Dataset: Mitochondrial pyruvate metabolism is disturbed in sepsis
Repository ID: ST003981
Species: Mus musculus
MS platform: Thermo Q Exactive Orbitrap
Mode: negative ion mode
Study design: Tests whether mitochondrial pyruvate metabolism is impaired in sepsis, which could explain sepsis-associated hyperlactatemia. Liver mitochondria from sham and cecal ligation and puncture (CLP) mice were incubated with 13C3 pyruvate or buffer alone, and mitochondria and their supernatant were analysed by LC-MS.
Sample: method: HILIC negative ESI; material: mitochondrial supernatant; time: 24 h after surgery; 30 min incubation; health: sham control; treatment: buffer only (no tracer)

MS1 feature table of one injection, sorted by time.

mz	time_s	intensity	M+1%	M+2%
219.991	63	7.0e5	-	-
166.072	64	1.5e6	6	-
266.139	64	1.4e6	9	-
305.022	64	1.0e6	8	-
184.136	65	6.9e6	6	-
183.130	65	9.0e5	-	-
299.005	65	8.0e5	-	-
236.007	65	4.2e5	-	-
140.121	66	8.9e5	-	-
232.999	66	5.0e5	-	-
314.977	66	3.0e5	-	-
147.030	66	3.4e5	-	-
156.043	66	3.0e5	-	-
202.987	67	6.7e5	-	-
217.002	68	7.2e6	6	1
393.961	68	5.1e5	-	-
235.978	70	7.7e5	-	-
113.024	72	2.0e6	-	-
119.035	72	1.5e6	-	-
131.035	72	1.4e6	6	-
115.040	72	1.3e6	-	-
369.923	73	6.2e5	-	-
114.056	75	3.9e6	-	-
158.939	76	8.8e6	-	-
115.921	76	8.0e6	-	-
302.232	76	3.6e5	-	-
235.978	78	5.9e5	-	-
201.957	78	5.7e5	-	-
207.967	82	1.1e6	5	-
249.977	83	2.4e6	-	-
291.987	83	7.0e5	-	-
155.002	83	2.5e6	-	-
201.025	83	8.3e5	11	-
268.941	84	3.5e5	-	-
370.921	85	6.9e5	-	-
411.934	88	4.9e5	-	-
412.932	88	3.5e5	-	-
172.958	90	4.2e5	-	-
316.115	90	3.9e5	-	-
141.017	90	9.8e6	-	-
186.100	92	7.7e6	6	2
246.120	92	4.7e6	8	3
222.076	92	1.9e6	-	-
124.066	92	1.4e6	-	-
232.105	92	1.4e6	8	-
185.093	92	1.2e6	-	-
249.095	92	9.9e5	-	-
177.965	92	8.8e5	-	-
303.037	92	7.2e5	-	-
117.049	92	6.2e5	-	-
224.073	92	6.1e5	-	-
92.043	92	3.9e5	-	-
241.004	92	3.7e5	-	-
168.089	92	3.5e5	-	-
93.049	92	3.4e5	-	-
245.114	92	3.2e5	-	-
91.037	92	3.1e5	-	-
115.921	92	7.0e6	-	-
167.083	92	5.7e5	-	-
483.132	94	3.2e6	17	-
469.117	94	3.6e5	-	-
458.046	95	4.1e6	-	-
457.049	95	2.5e6	-	-
517.071	95	1.1e6	21	36
398.025	95	8.3e5	-	-
563.183	95	4.8e5	24	-
423.110	95	4.8e5	-	-
431.023	95	3.7e5	-	-
397.027	95	3.1e5	-	-
454.040	95	3.1e5	-	-
765.226	95	1.8e6	35	-
404.103	96	1.1e7	13	3
464.140	96	7.9e5	-	-
845.274	96	4.2e5	29	-
417.123	96	5.4e6	17	5
433.119	96	3.0e6	15	-
429.124	96	2.1e6	18	-
388.108	96	1.3e6	17	-
71.014	96	4.1e5	-	-
76.028	97	5.1e6	-	-
76.027	97	3.1e6	-	-
719.200	97	1.7e6	33	33
82.586	97	9.8e5	-	-
94.030	97	8.4e5	-	-
684.197	97	8.3e5	-	-
432.134	97	6.9e5	-	-
100.284	97	6.2e5	-	-
402.117	97	6.1e5	-	-
170.809	97	5.8e5	-	-
681.208	97	5.6e5	-	-
736.134	97	5.4e5	-	-
384.113	97	4.2e5	-	-
399.113	97	4.1e5	-	-
459.134	97	4.0e5	-	-
85.279	97	3.7e5	-	-
684.267	97	3.3e5	-	-
113.930	97	3.3e5	-	-
71.013	97	3.2e5	-	-
729.229	97	1.6e6	26	8
89.024	97	1.1e6	-	-
443.139	97	8.3e5	-	-
500.234	97	6.5e5	21	-
89.023	97	6.3e5	-	-
463.129	97	5.4e5	-	-
82.585	97	5.0e5	-	-
684.252	97	4.5e5	-	-
429.161	97	3.9e5	-	-
475.039	97	3.2e5	-	-
445.155	98	1.5e6	19	-
431.139	98	1.2e6	18	-
445.119	98	5.7e5	-	-
435.090	98	3.8e5	-	-
339.091	98	3.6e5	-	-
740.141	99	3.6e6	32	-
415.108	99	1.9e6	14	-
75.009	99	9.3e5	-	-
530.208	99	3.1e5	-	-
457.155	99	3.0e5	-	-
739.143	99	2.2e6	-	-
85.029	99	6.6e5	-	-
441.124	99	5.6e5	23	-
825.246	99	4.1e5	-	-
115.921	100	5.5e6	-	-
246.120	100	5.6e5	-	-
550.154	100	4.7e5	-	-
742.144	100	3.9e5	-	-
221.957	100	3.2e5	-	-
75.916	101	6.2e6	-	-
459.043	101	5.7e6	13	5
234.975	101	5.4e6	-	-
130.944	101	4.7e6	-	-
156.103	101	2.1e6	-	-
131.944	101	6.6e5	-	-
79.957	101	3.4e5	-	-
892.293	102	6.5e6	35	10
156.012	102	2.1e6	-	-
116.921	102	1.8e6	-	-
395.171	103	1.3e6	16	-
439.084	103	3.5e5	-	-
210.999	103	3.2e5	-	-
235.973	103	1.1e7	-	-
116.928	103	8.8e6	-	-
113.926	103	1.1e6	-	-
128.950	103	4.2e5	-	-
130.944	104	8.0e6	1	4
100.934	104	5.3e6	-	-
158.939	104	2.9e6	-	-
161.045	104	2.4e6	9	-
132.923	104	2.1e6	-	-
119.035	104	1.9e6	-	-
122.025	104	1.8e6	-	-
99.926	104	1.7e6	-	-
471.065	104	1.2e6	14	10
131.944	104	1.0e6	-	-
401.146	104	1.0e6	16	-
174.934	104	6.8e5	-	-
101.934	104	6.3e5	-	-
644.349	104	5.4e5	18	-
221.957	104	3.6e5	-	-
302.232	104	2.0e6	18	-
89.024	104	1.2e6	-	-
159.939	104	7.5e5	-	-
117.919	104	5.1e5	-	-
483.132	105	3.0e6	-	-
208.070	105	5.1e5	-	-
236.970	105	3.0e6	-	-
116.928	106	8.4e6	-	-
116.921	106	1.9e6	-	-
113.024	106	1.8e6	-	-
75.009	106	1.5e6	-	-
423.110	106	5.0e5	22	-
99.009	107	1.1e6	-	-
208.059	107	7.1e5	-	-
484.136	107	5.7e5	-	-
221.957	107	5.3e5	-	-
208.058	107	4.0e5	-	-
307.989	108	1.5e6	11	-
209.064	108	7.4e5	-	-
79.957	108	7.2e5	-	-
632.184	108	3.8e5	27	-
209.061	108	3.2e5	-	-
160.935	109	1.9e6	-	-
417.135	109	5.3e5	-	-
607.098	109	3.5e5	-	-
141.017	111	6.6e6	-	-
208.071	111	4.6e5	-	-
236.970	112	7.5e6	-	-
290.067	113	8.9e5	13	-
141.017	115	9.6e6	-	-
385.023	115	6.5e5	-	-
384.025	115	5.8e5	-	-
263.993	116	3.5e5	-	-
291.987	118	8.2e5	10	-
413.929	118	3.3e5	-	-
412.932	120	6.8e5	-	-
371.919	121	3.1e5	-	-
232.975	121	9.1e5	8	9
249.977	122	1.7e6	-	-
411.934	122	1.0e6	8	-
370.921	122	9.4e5	7	-
191.984	122	5.3e5	-	-
410.936	122	4.8e5	-	-
369.923	122	7.6e5	-	-
141.017	123	9.0e6	-	-
116.928	124	9.3e6	-	-
448.899	126	5.1e5	-	-
237.977	126	4.7e5	-	-
447.901	126	4.4e5	-	-
233.867	126	3.7e5	-	-
116.928	129	9.1e6	-	-
155.002	129	3.0e6	-	-
116.928	132	9.4e6	-	-
116.929	135	8.9e6	-	-
156.103	138	2.2e6	-	-
235.978	138	8.4e5	-	-
116.929	138	8.0e6	-	-
116.928	139	9.7e6	-	-
141.017	139	8.8e6	-	-
155.002	141	3.0e6	-	-
119.035	141	1.6e6	-	-
141.017	143	7.9e6	-	-
116.927	148	3.6e5	-	-
116.929	149	1.0e7	-	-
141.017	149	8.8e6	-	-
115.921	149	5.0e6	-	-
155.002	149	3.0e6	-	-
155.002	153	3.0e6	-	-
115.921	154	4.8e6	-	-
114.056	155	1.9e6	-	-
115.921	158	4.7e6	-	-
116.928	164	8.0e6	-	-
141.017	164	7.1e6	-	-
155.002	165	3.2e6	-	-
116.928	165	9.6e6	-	-
141.017	165	9.2e6	-	-
122.025	168	1.6e6	-	-
116.929	168	8.8e6	-	-
155.002	170	3.1e6	-	-
119.035	170	1.7e6	-	-
116.929	178	7.1e6	-	-
141.017	179	9.3e6	-	-
155.002	179	3.2e6	-	-
116.928	180	9.4e6	-	-
115.921	180	4.9e6	-	-
116.929	181	8.5e6	-	-
116.928	184	8.3e6	-	-
115.921	184	4.2e6	-	-
116.928	186	7.6e6	-	-
116.928	188	8.8e6	-	-
115.921	188	4.5e6	-	-
115.921	191	4.3e6	-	-
116.928	195	8.4e6	-	-
115.921	198	4.5e6	-	-
119.035	202	1.6e6	-	-
115.921	206	4.5e6	-	-
116.928	208	8.8e6	-	-
155.002	208	3.3e6	-	-
119.035	209	1.8e6	-	-
116.928	209	7.7e6	-	-
119.035	212	1.5e6	-	-
116.928	217	8.0e6	-	-
116.928	219	8.3e6	-	-
116.928	220	8.4e6	-	-
141.017	224	9.9e6	-	-
119.035	228	1.6e6	-	-
141.017	229	1.1e7	-	-
116.928	229	9.1e6	-	-
115.921	229	4.3e6	-	-
141.017	233	1.1e7	-	-
119.035	233	1.8e6	-	-
116.928	236	8.3e6	-	-
116.928	238	9.1e6	-	-
116.928	240	8.9e6	-	-
116.928	245	9.6e6	-	-
115.921	246	4.1e6	-	-
155.002	246	3.7e6	-	-
119.035	246	1.7e6	-	-
116.928	251	8.6e6	-	-
119.035	252	1.9e6	-	-
116.928	254	9.9e6	-	-
208.059	260	4.3e5	-	-
156.103	261	2.7e6	-	-
115.921	261	3.8e6	-	-
119.035	261	1.9e6	-	-
208.059	264	3.6e5	-	-
116.928	265	9.6e6	-	-
155.002	265	3.7e6	-	-
208.060	268	3.8e5	-	-
141.017	268	1.1e7	-	-
116.928	269	1.0e7	-	-
155.002	269	3.8e6	-	-
99.009	271	8.5e5	-	-
116.928	273	9.7e6	-	-
194.905	274	6.2e5	-	-
115.921	276	4.1e6	-	-
119.035	276	1.6e6	-	-
208.059	276	4.5e5	-	-
99.009	279	8.2e5	-	-
208.060	279	4.2e5	-	-
79.957	285	8.2e5	-	-
208.059	285	5.8e5	-	-
209.070	287	3.4e5	-	-
119.035	288	2.0e6	-	-
208.069	288	1.0e6	9	-
208.059	289	1.2e6	-	-
99.009	290	8.1e5	-	-
209.062	293	6.7e5	-	-
306.040	293	3.5e5	-	-
419.131	294	3.2e5	-	-
208.059	296	1.5e6	-	-
439.118	296	1.1e6	16	-
418.139	296	6.0e5	-	-
503.227	296	3.8e5	-	-
467.027	296	3.7e5	-	-
466.029	296	3.1e5	-	-
210.068	296	1.6e6	-	-
386.020	296	6.4e5	14	-
290.067	297	3.5e6	11	-
614.315	297	3.8e5	31	-
357.999	297	3.5e5	-	-
210.060	297	9.4e6	7	-
417.135	297	4.1e6	-	-
307.989	297	2.6e6	11	-
79.957	297	2.3e6	-	-
384.025	297	1.4e6	-	-
385.023	297	1.2e6	11	-
276.051	297	9.2e5	-	-
578.279	297	4.7e5	-	-
208.059	298	1.6e6	-	-
208.070	301	1.2e6	-	-
304.051	301	5.0e5	-	-
208.060	303	1.1e6	-	-
208.073	304	3.4e5	-	-
208.070	304	1.1e6	9	6
113.024	311	1.9e6	7	-
382.028	313	3.9e5	-	-
141.019	313	3.1e5	-	-
208.059	319	9.3e5	-	-
208.060	321	5.9e5	-	-
208.070	324	5.7e5	-	-
155.002	341	5.2e6	-	-
119.035	341	2.0e6	6	-
113.024	341	1.9e6	-	-
176.093	341	3.3e5	-	-
114.056	342	2.6e6	-	-
155.002	354	5.5e6	-	-
119.035	356	1.9e6	-	-
87.045	357	3.2e6	-	-
194.905	358	8.5e5	-	-
114.056	360	2.8e6	-	-
156.103	366	5.3e6	-	-
157.106	367	4.5e5	-	-
217.002	369	5.3e6	-	-
202.987	369	8.2e5	-	-
158.119	374	9.5e6	10	-
335.077	374	1.0e6	17	-
240.121	374	7.5e5	11	-
334.079	374	6.4e5	-	-
176.950	376	4.0e5	-	-
222.955	378	6.0e5	-	-
155.002	380	6.3e6	-	-
302.962	383	1.0e6	-	-
221.957	384	2.7e6	-	-
220.960	386	1.6e6	-	-
174.954	386	1.0e6	-	-
370.921	386	4.3e5	-	-
448.899	388	5.6e5	-	-
369.923	389	4.5e5	-	-
447.901	390	5.4e5	-	-
177.968	391	2.1e6	-	-
273.031	398	5.9e5	-	-
139.080	398	4.8e5	-	-
156.085	399	2.0e6	-	-
112.098	399	1.1e6	-	-
179.073	399	1.0e6	-	-
274.029	399	9.5e5	-	-
239.093	399	7.8e5	-	-
156.087	399	5.1e5	-	-
138.074	399	4.7e5	-	-
155.078	399	4.1e5	-	-
140.108	400	2.4e6	-	-
101.024	404	2.7e6	-	-
117.929	406	2.2e6	-	-
113.024	406	1.8e6	-	-
208.950	407	4.3e6	-	-
271.939	408	5.2e6	-	-
289.895	408	3.1e5	-	-
155.002	409	7.3e6	-	-
103.040	409	3.0e6	-	-
127.001	410	3.1e6	-	-
141.015	410	5.5e5	-	-
155.002	413	7.7e6	-	-
141.019	413	3.3e5	-	-
316.120	415	8.0e5	-	-
87.045	416	3.2e6	-	-
212.075	417	1.1e7	-	-
354.175	417	3.7e5	-	-
308.170	417	3.6e5	-	-
257.924	418	6.7e5	-	-
353.941	419	9.0e5	-	-
